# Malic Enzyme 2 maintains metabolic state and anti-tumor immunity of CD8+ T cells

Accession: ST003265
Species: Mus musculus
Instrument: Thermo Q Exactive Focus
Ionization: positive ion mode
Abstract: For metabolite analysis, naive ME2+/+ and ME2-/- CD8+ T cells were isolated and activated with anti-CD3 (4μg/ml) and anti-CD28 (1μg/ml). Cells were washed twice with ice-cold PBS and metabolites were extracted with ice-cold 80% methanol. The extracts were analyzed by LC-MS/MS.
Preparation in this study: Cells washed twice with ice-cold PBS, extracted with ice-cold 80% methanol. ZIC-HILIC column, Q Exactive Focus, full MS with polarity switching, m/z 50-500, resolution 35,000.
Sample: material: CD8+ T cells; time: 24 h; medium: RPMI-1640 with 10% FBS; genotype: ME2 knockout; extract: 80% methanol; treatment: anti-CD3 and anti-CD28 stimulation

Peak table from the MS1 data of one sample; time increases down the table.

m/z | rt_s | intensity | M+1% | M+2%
687.216 | 689 | 1.1e5 | - | -
142.035 | 690 | 1.9e6 | - | -
182.081 | 690 | 9.1e5 | - | -
246.022 | 690 | 4.6e5 | - | -
201.026 | 690 | 1.7e5 | - | -
497.955 | 690 | 1.4e5 | - | -
310.965 | 690 | 3.8e5 | - | -
350.958 | 690 | 2.3e5 | - | -
136.076 | 690 | 1.9e5 | - | -
207.028 | 690 | 1.6e5 | - | -
128.018 | 691 | 1.2e6 | - | -
204.995 | 691 | 8.0e5 | - | -
165.055 | 691 | 2.7e5 | - | -
229.994 | 691 | 2.2e5 | - | -
392.968 | 691 | 2.0e5 | - | -
230.044 | 691 | 1.2e5 | - | -
403.961 | 691 | 1.1e5 | - | -
98.975 | 692 | 2.3e6 | - | -
171.149 | 692 | 9.4e5 | - | -
245.972 | 692 | 6.2e5 | - | -
177.007 | 692 | 3.8e5 | - | -
306.994 | 692 | 1.4e5 | - | -
223.006 | 693 | 4.5e5 | - | -
126.111 | 693 | 1.9e5 | - | -
269.933 | 693 | 1.9e5 | - | -
330.010 | 693 | 1.4e5 | - | -
847.293 | 693 | 1.3e5 | - | -
491.029 | 694 | 2.4e5 | - | -
294.988 | 694 | 1.4e5 | - | -
228.971 | 694 | 1.2e5 | - | -
441.985 | 694 | 1.2e5 | - | -
286.997 | 694 | 1.0e5 | - | -
404.236 | 695 | 1.2e5 | - | -
395.943 | 695 | 1.1e5 | - | -
122.081 | 696 | 1.0e6 | - | -
149.007 | 697 | 1.1e5 | - | -
215.100 | 698 | 1.6e6 | 10 | -
174.014 | 698 | 1.9e5 | - | -
335.106 | 698 | 1.5e5 | - | -
321.010 | 698 | 1.4e5 | - | -
128.018 | 699 | 1.2e6 | - | -
171.076 | 700 | 5.0e5 | - | -
104.110 | 700 | 2.9e5 | - | -
374.941 | 700 | 2.2e5 | - | -
74.096 | 701 | 8.0e5 | - | -
356.975 | 701 | 3.0e5 | - | -
233.063 | 701 | 1.7e5 | - | -
273.018 | 701 | 1.6e5 | - | -
163.978 | 701 | 1.5e5 | - | -
422.947 | 701 | 1.5e5 | - | -
526.486 | 701 | 1.2e5 | - | -
729.973 | 701 | 1.1e5 | - | -
435.980 | 702 | 3.5e5 | - | -
457.962 | 702 | 3.2e5 | - | -
134.081 | 702 | 3.1e5 | - | -
143.048 | 702 | 2.7e5 | - | -
479.953 | 702 | 2.2e5 | - | -
150.000 | 702 | 2.2e5 | - | -
582.976 | 702 | 1.5e5 | - | -
735.991 | 702 | 1.4e5 | - | -
626.950 | 702 | 1.3e5 | - | -
795.060 | 702 | 1.3e5 | - | -
422.011 | 702 | 1.3e5 | - | -
127.019 | 702 | 1.3e5 | - | -
457.971 | 702 | 1.1e5 | - | -
316.982 | 703 | 1.6e6 | - | -
463.979 | 703 | 1.0e6 | 8 | 15
251.037 | 703 | 9.7e5 | - | -
441.997 | 703 | 8.3e5 | 7 | 13
420.015 | 703 | 7.4e5 | - | -
398.033 | 703 | 5.1e5 | - | -
610.976 | 703 | 4.9e5 | 13 | 16
185.960 | 703 | 4.1e5 | - | -
295.000 | 703 | 4.0e5 | - | -
344.032 | 703 | 4.0e5 | - | -
588.994 | 703 | 3.0e5 | - | -
567.012 | 703 | 2.9e5 | - | -
523.048 | 703 | 2.6e5 | - | -
545.030 | 703 | 2.5e5 | - | -
469.047 | 703 | 2.1e5 | - | -
604.958 | 703 | 1.9e5 | - | -
757.973 | 703 | 1.9e5 | - | -
413.998 | 703 | 1.9e5 | - | -
751.955 | 703 | 1.6e5 | - | -
194.115 | 703 | 1.4e5 | - | -
503.971 | 703 | 1.4e5 | - | -
692.027 | 703 | 1.3e5 | - | -
475.064 | 703 | 1.3e5 | - | -
714.010 | 703 | 1.2e5 | - | -
839.023 | 703 | 1.1e5 | - | -
253.032 | 703 | 1.1e5 | - | -
452.988 | 703 | 1.1e5 | - | -
521.938 | 703 | 1.1e5 | - | -
262.165 | 704 | 7.5e5 | 14 | -
108.011 | 704 | 4.2e5 | - | -
332.956 | 704 | 3.3e5 | - | -
127.021 | 704 | 2.6e5 | - | -
817.041 | 704 | 1.2e5 | - | -
537.477 | 704 | 1.1e5 | - | -
104.992 | 705 | 2.3e6 | - | -
158.165 | 705 | 1.7e6 | - | -
141.066 | 705 | 1.1e6 | 7 | -
117.102 | 705 | 6.1e5 | - | -
126.025 | 705 | 2.4e5 | - | -
318.978 | 705 | 1.6e5 | - | -
548.957 | 705 | 1.4e5 | - | -
328.055 | 705 | 1.2e5 | - | -
401.960 | 706 | 2.3e5 | - | -
200.023 | 707 | 7.0e5 | - | -
162.050 | 707 | 2.5e5 | - | -
171.982 | 707 | 2.0e5 | - | -
350.049 | 708 | 3.6e5 | - | -
193.121 | 708 | 1.6e5 | - | -
73.084 | 708 | 1.4e5 | - | -
381.914 | 709 | 1.1e5 | - | -
251.989 | 710 | 3.0e5 | - | -
251.124 | 710 | 2.6e5 | - | -
254.963 | 710 | 2.1e5 | - | -
315.943 | 710 | 1.7e5 | - | -
307.031 | 710 | 1.4e5 | - | -
123.055 | 711 | 1.4e5 | - | -
245.149 | 711 | 1.3e5 | - | -
128.953 | 712 | 1.8e6 | - | -
204.127 | 712 | 1.6e6 | - | -
204.115 | 712 | 3.5e5 | - | -
229.155 | 712 | 2.3e6 | 11 | -
158.165 | 712 | 1.7e6 | - | -
198.025 | 712 | 7.4e5 | 6 | 88
289.049 | 712 | 5.6e5 | - | -
391.284 | 712 | 2.2e5 | - | -
329.041 | 712 | 1.5e5 | - | -
144.102 | 712 | 1.5e5 | - | -
344.228 | 712 | 1.0e5 | - | -
610.184 | 713 | 2.6e5 | - | -
241.989 | 713 | 1.4e5 | - | -
172.133 | 713 | 1.3e5 | - | -
226.105 | 714 | 1.6e6 | 11 | -
85.028 | 714 | 1.2e6 | 7 | -
145.050 | 714 | 7.5e5 | - | -
167.031 | 714 | 4.4e5 | - | -
413.266 | 714 | 1.4e5 | - | -
119.085 | 714 | 1.3e5 | - | -
158.012 | 716 | 2.4e6 | - | -
352.321 | 716 | 1.4e5 | - | -
209.153 | 716 | 1.2e5 | - | -
203.046 | 716 | 1.1e5 | - | -
128.954 | 717 | 2.0e6 | - | -
171.149 | 717 | 9.8e5 | - | -
70.065 | 717 | 7.3e5 | - | -
144.927 | 717 | 3.9e5 | - | -
97.076 | 717 | 2.3e5 | - | -
200.023 | 718 | 6.8e5 | - | -
204.084 | 718 | 2.2e5 | - | -
221.042 | 718 | 2.1e5 | - | -
301.021 | 718 | 1.8e5 | - | -
242.953 | 718 | 1.5e5 | - | -
276.065 | 718 | 1.1e5 | - | -
72.081 | 719 | 2.0e6 | - | -
408.308 | 719 | 2.1e5 | - | -
158.165 | 720 | 1.6e6 | - | -
308.055 | 720 | 4.5e5 | - | -
325.081 | 720 | 3.0e5 | - | -
330.037 | 720 | 2.4e5 | - | -
385.131 | 720 | 2.1e5 | - | -
352.019 | 720 | 1.6e5 | - | -
171.149 | 721 | 8.8e5 | - | -
282.120 | 721 | 5.9e5 | 16 | -
219.018 | 721 | 1.3e5 | - | -
374.001 | 721 | 1.1e5 | - | -
174.014 | 721 | 1.1e5 | - | -
158.012 | 722 | 2.3e6 | - | -
104.071 | 722 | 2.2e6 | - | -
263.061 | 722 | 4.1e5 | - | -
392.313 | 722 | 1.3e5 | - | -
281.054 | 722 | 1.1e5 | - | -
125.107 | 722 | 1.3e6 | - | -
70.065 | 722 | 8.5e5 | - | -
203.046 | 722 | 1.5e5 | - | -
227.050 | 723 | 3.0e5 | - | -
173.078 | 723 | 1.4e5 | - | -
202.960 | 725 | 2.2e5 | - | -
228.098 | 725 | 2.2e5 | - | -
320.065 | 725 | 1.2e5 | - | -
279.039 | 726 | 1.2e6 | - | -
399.081 | 726 | 1.4e5 | - | -
163.133 | 727 | 1.5e5 | - | -
135.003 | 727 | 1.3e5 | - | -
245.006 | 727 | 1.2e5 | - | -
421.063 | 727 | 1.0e5 | - | -
226.180 | 728 | 1.6e5 | - | -
130.086 | 728 | 1.2e5 | - | -
144.063 | 729 | 2.2e6 | - | -
405.098 | 729 | 1.9e5 | - | -
226.054 | 729 | 1.9e5 | - | -
772.274 | 729 | 1.4e5 | 72 | -
846.293 | 729 | 1.2e5 | - | -
201.055 | 729 | 1.1e5 | - | -
160.108 | 729 | 1.0e5 | - | -
351.023 | 729 | 1.0e5 | - | -
158.165 | 730 | 1.7e6 | - | -
144.982 | 730 | 6.2e5 | - | -
204.072 | 730 | 4.7e5 | - | -
265.124 | 730 | 1.9e5 | - | -
273.123 | 730 | 1.5e5 | - | -
199.169 | 730 | 1.1e5 | - | -
395.087 | 730 | 1.1e5 | - | -
220.049 | 731 | 1.0e6 | - | -
122.078 | 731 | 9.1e5 | - | -
122.084 | 731 | 7.0e5 | - | -
242.031 | 731 | 5.6e5 | - | -
122.085 | 731 | 5.4e5 | - | -
122.076 | 731 | 4.4e5 | - | -
281.102 | 731 | 3.7e5 | - | -
122.062 | 731 | 3.7e5 | - | -
251.141 | 731 | 2.4e5 | - | -
122.087 | 731 | 2.3e5 | - | -
165.013 | 731 | 1.9e5 | - | -
358.368 | 731 | 1.9e5 | 32 | -
288.030 | 731 | 1.6e5 | - | -
264.013 | 731 | 1.6e5 | - | -
274.274 | 731 | 1.4e5 | - | -
166.045 | 731 | 1.2e5 | - | -
362.073 | 731 | 1.2e5 | - | -
147.113 | 731 | 1.1e5 | - | -
400.112 | 731 | 1.1e5 | - | -
225.034 | 732 | 5.9e5 | - | -
206.072 | 732 | 4.9e5 | - | -
324.126 | 732 | 1.8e5 | - | -
145.067 | 732 | 1.2e5 | - | -
141.113 | 732 | 1.1e6 | 7 | -
123.078 | 732 | 3.7e5 | - | -
242.105 | 732 | 3.5e5 | - | -
264.087 | 732 | 2.6e5 | - | -
203.046 | 732 | 2.0e5 | - | -
332.112 | 732 | 1.9e5 | - | -
158.092 | 734 | 1.9e5 | - | -
231.145 | 734 | 1.9e5 | - | -
158.165 | 735 | 1.5e6 | - | -
88.076 | 735 | 1.1e6 | - | -
174.124 | 736 | 3.6e5 | - | -
203.047 | 736 | 2.3e5 | - | -
203.059 | 736 | 2.1e5 | - | -
219.026 | 737 | 1.1e6 | 7 | 8
138.053 | 737 | 7.2e5 | - | -
80.948 | 737 | 2.2e5 | - | -
261.011 | 737 | 1.1e5 | - | -
244.079 | 739 | 8.2e5 | 10 | -
359.124 | 739 | 5.4e5 | - | -
200.027 | 739 | 2.6e5 | - | -
288.087 | 739 | 2.4e5 | - | -
318.116 | 739 | 1.5e5 | - | -
236.020 | 739 | 1.5e5 | - | -
337.072 | 739 | 1.1e5 | - | -
459.102 | 739 | 1.1e5 | - | -
232.049 | 739 | 1.1e5 | - | -
160.034 | 740 | 1.2e6 | - | -
138.053 | 740 | 7.9e5 | - | -
360.324 | 740 | 5.3e5 | 26 | -
203.056 | 740 | 5.0e5 | - | -
263.074 | 740 | 3.1e5 | - | -
198.097 | 740 | 2.5e5 | - | -
430.162 | 740 | 2.2e5 | - | -
386.124 | 740 | 2.1e5 | - | -
297.080 | 740 | 2.0e5 | - | -
203.060 | 740 | 1.9e5 | - | -
285.004 | 740 | 1.5e5 | - | -
245.012 | 740 | 1.4e5 | - | -
181.028 | 741 | 2.4e6 | - | -
214.039 | 741 | 2.6e5 | - | -
305.991 | 741 | 1.6e5 | - | -
265.999 | 741 | 1.4e5 | - | -
242.037 | 741 | 1.4e5 | - | -
350.976 | 741 | 1.3e5 | - | -
128.954 | 742 | 1.3e6 | - | -
340.098 | 742 | 1.7e5 | - | -
130.159 | 742 | 1.6e5 | - | -
318.024 | 742 | 1.4e5 | - | -
215.139 | 742 | 1.4e5 | - | -
277.089 | 742 | 1.3e5 | - | -
219.019 | 742 | 1.2e5 | - | -
116.054 | 742 | 1.1e5 | - | -
116.074 | 742 | 3.0e5 | - | -
217.107 | 742 | 1.6e5 | - | -
329.159 | 742 | 1.1e5 | - | -
150.112 | 742 | 1.1e5 | - | -
104.107 | 743 | 1.5e6 | - | -
107.967 | 744 | 2.8e5 | - | -
116.073 | 744 | 2.6e5 | - | -
218.113 | 745 | 1.3e6 | 9 | -
262.077 | 745 | 7.2e5 | 8 | -
159.076 | 745 | 1.2e5 | - | -
352.246 | 745 | 1.2e5 | - | -
323.077 | 746 | 4.8e5 | - | -
256.069 | 746 | 2.1e5 | - | -
224.122 | 746 | 1.7e5 | - | -
241.093 | 746 | 1.1e5 | - | -
106.086 | 748 | 1.8e5 | - | -
250.178 | 748 | 1.3e5 | - | -
158.012 | 749 | 2.0e6 | - | -
104.992 | 749 | 1.8e6 | 3 | -
72.081 | 749 | 1.2e6 | - | -
125.107 | 749 | 9.9e5 | - | -
338.342 | 749 | 8.4e5 | 25 | -
186.058 | 749 | 2.7e5 | - | -
425.214 | 749 | 1.4e5 | - | -
128.953 | 750 | 2.0e6 | - | -
90.091 | 751 | 2.6e5 | - | -
282.279 | 752 | 3.0e5 | - | -
324.147 | 752 | 2.5e5 | - | -
304.261 | 752 | 1.2e5 | - | -
301.141 | 753 | 2.7e5 | - | -
219.047 | 753 | 1.4e5 | - | -
247.058 | 755 | 7.2e5 | - | -
234.918 | 755 | 4.3e5 | - | -
269.040 | 755 | 2.3e5 | - | -
291.022 | 755 | 1.5e5 | - | -
128.954 | 758 | 2.0e6 | - | -
253.924 | 758 | 1.2e5 | - | -
297.166 | 759 | 8.1e5 | 13 | -
319.148 | 759 | 5.8e5 | - | -
293.044 | 759 | 3.2e5 | - | -
274.910 | 759 | 2.5e5 | - | -
319.895 | 759 | 1.5e5 | - | -
315.026 | 759 | 1.1e5 | - | -
268.893 | 760 | 2.2e5 | - | -
244.932 | 760 | 1.4e5 | - | -
104.992 | 762 | 1.6e6 | - | -
144.102 | 762 | 3.1e5 | - | -
340.882 | 762 | 1.4e5 | - | -
247.907 | 762 | 1.1e5 | - | -
184.980 | 763 | 1.4e5 | - | -
128.954 | 765 | 2.0e6 | - | -
162.929 | 765 | 2.1e5 | - | -
168.946 | 766 | 2.1e5 | - | -
204.134 | 767 | 1.0e6 | - | -
144.982 | 767 | 6.5e5 | - | -
204.940 | 767 | 1.7e5 | - | -
132.066 | 769 | 9.1e5 | - | -
202.922 | 770 | 2.7e5 | - | -
194.117 | 770 | 1.1e5 | - | -
101.071 | 776 | 3.8e5 | - | -
130.086 | 776 | 3.1e5 | - | -
182.090 | 776 | 3.0e5 | - | -
160.108 | 777 | 2.4e6 | 7 | -
224.128 | 777 | 1.2e5 | - | -
190.993 | 779 | 3.0e5 | - | -
212.975 | 779 | 2.0e5 | - | -
141.113 | 781 | 1.1e6 | - | -
153.991 | 781 | 1.2e5 | - | -
176.128 | 784 | 4.2e5 | - | -
298.984 | 784 | 2.0e5 | - | -
161.024 | 784 | 1.1e5 | - | -
383.041 | 786 | 3.5e5 | 13 | -
147.113 | 786 | 1.8e5 | - | -
323.026 | 786 | 1.1e5 | - | -
192.024 | 787 | 1.2e6 | 6 | -
84.044 | 787 | 9.5e5 | - | -
214.006 | 787 | 8.0e5 | - | -
361.059 | 787 | 3.0e5 | - | -
253.999 | 787 | 3.0e5 | - | -
405.023 | 787 | 1.8e5 | - | -
377.024 | 787 | 1.3e5 | - | -
355.042 | 787 | 1.2e5 | - | -
104.992 | 789 | 1.3e6 | - | -
383.400 | 789 | 2.7e5 | - | -
375.322 | 789 | 2.2e5 | - | -
170.012 | 790 | 2.9e5 | - | -
143.081 | 790 | 1.5e5 | - | -
247.982 | 790 | 1.3e5 | - | -
324.217 | 790 | 1.2e5 | - | -
543.072 | 791 | 2.3e5 | - | -
81.521 | 791 | 1.4e5 | - | -
141.113 | 793 | 1.4e6 | - | -
149.023 | 793 | 7.2e5 | 9 | -
431.384 | 793 | 3.2e5 | - | -
565.054 | 793 | 2.5e5 | 21 | -
148.043 | 793 | 2.0e5 | - | -
146.081 | 793 | 1.3e5 | - | -
386.124 | 793 | 1.2e5 | - | -
396.019 | 793 | 1.1e5 | - | -
171.149 | 794 | 9.8e5 | - | -
88.076 | 794 | 9.4e5 | 7 | -
175.017 | 794 | 2.3e5 | - | -
289.049 | 794 | 1.3e5 | - | -
326.042 | 794 | 1.2e5 | - | -
142.117 | 794 | 1.2e5 | - | -
374.037 | 796 | 1.4e6 | - | -
122.081 | 796 | 8.4e5 | - | -
203.139 | 796 | 3.3e5 | - | -
338.163 | 796 | 2.1e5 | - | -
353.058 | 796 | 2.0e5 | - | -
681.122 | 796 | 1.9e5 | - | -
703.104 | 796 | 1.9e5 | - | -
309.089 | 796 | 1.6e5 | - | -
719.068 | 796 | 1.3e5 | - | -
697.086 | 796 | 1.2e5 | - | -
177.033 | 796 | 1.1e5 | - | -
725.085 | 796 | 1.1e5 | - | -
352.055 | 798 | 1.9e6 | - | -
76.076 | 798 | 4.9e5 | - | -
